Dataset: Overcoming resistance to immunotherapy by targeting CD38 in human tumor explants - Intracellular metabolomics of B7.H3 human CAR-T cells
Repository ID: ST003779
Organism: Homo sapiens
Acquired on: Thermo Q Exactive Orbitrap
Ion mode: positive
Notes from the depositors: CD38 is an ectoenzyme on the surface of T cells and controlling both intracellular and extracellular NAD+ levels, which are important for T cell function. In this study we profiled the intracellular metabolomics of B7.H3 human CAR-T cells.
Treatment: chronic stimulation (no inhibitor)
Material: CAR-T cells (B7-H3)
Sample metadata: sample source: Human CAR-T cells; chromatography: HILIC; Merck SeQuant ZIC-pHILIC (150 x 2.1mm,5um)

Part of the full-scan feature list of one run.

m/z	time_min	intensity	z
119.082	2.11	1.9e6	-
170.093	2.11	1.9e6	-
99.055	2.11	1.8e6	-
114.066	2.11	1.8e6	-
169.109	2.11	1.7e6	-
141.077	2.11	1.7e6	-
167.093	2.11	1.6e6	-
144.113	2.11	1.6e6	-
168.113	2.11	1.4e6	-
87.055	2.11	1.4e6	-
139.098	2.11	1.4e6	-
144.077	2.11	1.4e6	-
142.098	2.11	1.3e6	-
127.087	2.11	1.3e6	-
128.118	2.11	1.3e6	-
138.103	2.11	1.2e6	-
181.109	2.11	1.2e6	-
194.104	2.11	1.1e6	-
153.077	2.11	1.0e6	-
86.060	2.11	1.0e6	-
153.114	2.11	8.6e5	-
129.066	2.11	8.3e5	-
215.126	2.11	8.3e5	-
158.118	2.11	7.9e5	-
169.072	2.11	7.8e5	-
143.082	2.11	7.7e5	-
117.091	2.11	6.8e5	-
196.119	2.11	5.9e5	-
117.102	2.11	5.2e5	-
229.109	2.11	4.9e5	-
353.146	2.11	4.9e5	-
136.076	2.11	3.4e5	-
209.139	2.11	3.3e5	-
331.109	2.11	3.3e5	-
365.278	2.11	3.2e5	-
229.157	2.11	3.0e5	-
128.071	2.11	2.6e5	-
84.064	2.11	2.5e5	-
223.154	2.11	2.5e5	-
262.238	2.11	2.4e5	-
327.202	2.13	7.9e5	-
210.170	2.13	7.5e5	-
210.088	2.13	6.2e5	-
165.103	2.13	5.3e5	-
196.061	2.13	4.8e5	-
152.107	2.13	4.0e5	-
111.081	2.13	4.0e5	-
122.097	2.13	3.1e5	-
271.117	2.15	2.2e6	-
135.102	2.15	1.9e6	-
198.113	2.15	5.8e5	-
427.154	2.15	4.0e5	-
102.092	2.15	2.6e5	-
190.098	2.17	2.3e6	-
231.124	2.17	2.0e6	-
233.125	2.17	1.7e6	-
251.176	2.17	1.7e6	1
421.136	2.17	1.4e6	-
181.061	2.17	9.8e5	-
315.264	2.17	9.3e5	-
250.132	2.17	8.8e5	-
255.107	2.17	7.8e5	-
261.135	2.17	6.5e5	-
218.093	2.17	6.5e5	-
154.123	2.17	4.9e5	-
219.113	2.17	4.5e5	-
403.125	2.17	3.7e5	-
225.124	2.17	3.3e5	-
174.076	2.17	3.0e5	-
235.108	2.17	2.7e5	-
264.098	2.17	2.7e5	-
340.176	2.19	1.8e6	1
151.087	2.19	1.7e6	-
207.124	2.19	1.7e6	-
278.114	2.19	1.4e6	-
155.118	2.19	1.0e6	-
130.087	2.19	1.0e6	-
212.165	2.19	9.9e5	-
181.097	2.19	9.3e5	-
176.082	2.19	8.8e5	-
251.103	2.19	8.2e5	-
260.134	2.19	7.4e5	-
359.099	2.19	6.9e5	-
168.079	2.19	6.8e5	-
226.071	2.19	6.7e5	-
194.081	2.19	5.8e5	-
161.092	2.19	5.6e5	-
303.145	2.19	5.5e5	-
260.103	2.19	5.2e5	-
305.157	2.19	4.9e5	-
202.087	2.19	4.5e5	-
263.114	2.19	4.2e5	-
169.086	2.19	3.6e5	-
361.151	2.19	3.4e5	-
400.245	2.19	3.4e5	-
240.098	2.19	3.2e5	-
179.128	2.19	3.0e5	-
174.149	2.21	2.1e6	-
136.087	2.21	1.9e6	-
111.092	2.21	1.9e6	-
